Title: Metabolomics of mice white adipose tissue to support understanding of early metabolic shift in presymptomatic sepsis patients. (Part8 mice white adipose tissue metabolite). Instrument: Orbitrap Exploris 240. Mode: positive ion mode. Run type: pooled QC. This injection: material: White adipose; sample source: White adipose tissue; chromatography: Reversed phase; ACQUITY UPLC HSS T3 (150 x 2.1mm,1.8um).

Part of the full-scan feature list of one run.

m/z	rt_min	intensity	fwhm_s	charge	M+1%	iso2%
886.228	9.18	1.7e5	9	-	-	-
667.479	9.18	1.2e5	5	-	-	-
565.567	9.18	8.7e4	6	-	-	-
423.241	9.19	5.6e5	4	1	21	-
467.205	9.19	2.8e5	4	-	-	-
787.814	9.19	2.7e5	14	3	102	-
445.224	9.19	2.3e5	3	-	-	-
350.326	9.19	1.6e5	4	-	-	-
458.181	9.19	1.6e5	3	-	-	-
250.178	9.19	1.3e5	8	-	-	-
616.463	9.19	1.3e5	4	-	-	-
217.068	9.19	1.2e5	7	-	-	-
548.504	9.19	1.1e5	9	-	-	-
459.179	9.20	8.0e5	4	1	29	-
682.290	9.20	5.5e5	9	-	-	-
709.335	9.20	4.4e5	10	-	-	-
326.378	9.20	3.9e5	4	-	-	-
255.232	9.20	3.4e5	12	-	-	-
484.384	9.20	2.6e5	7	-	-	-
387.274	9.20	2.2e5	4	-	-	-
834.095	9.20	2.2e5	4	-	-	-
528.411	9.20	2.1e5	8	-	-	-
834.509	9.20	2.0e5	9	-	-	-
422.311	9.20	1.9e5	5	-	-	-
213.185	9.20	1.9e5	10	-	-	-
341.266	9.20	1.7e5	3	-	-	-
747.770	9.20	1.5e5	9	-	-	-
195.174	9.20	1.2e5	3	-	-	-
503.822	9.20	1.1e5	5	-	-	-
235.169	9.20	1.1e5	8	-	-	-
428.270	9.20	1.1e5	3	-	-	-
294.920	9.20	1.0e5	5	-	-	-
372.893	9.20	9.3e4	5	-	-	-
352.306	9.21	5.1e5	8	1	21	-
308.280	9.21	5.1e5	9	-	-	-
335.279	9.21	4.8e5	8	1	28	-
396.332	9.21	3.9e5	9	-	-	-
698.263	9.21	2.4e5	9	-	-	-
158.154	9.21	1.0e5	23	-	-	-
654.259	9.21	9.9e4	5	-	-	-
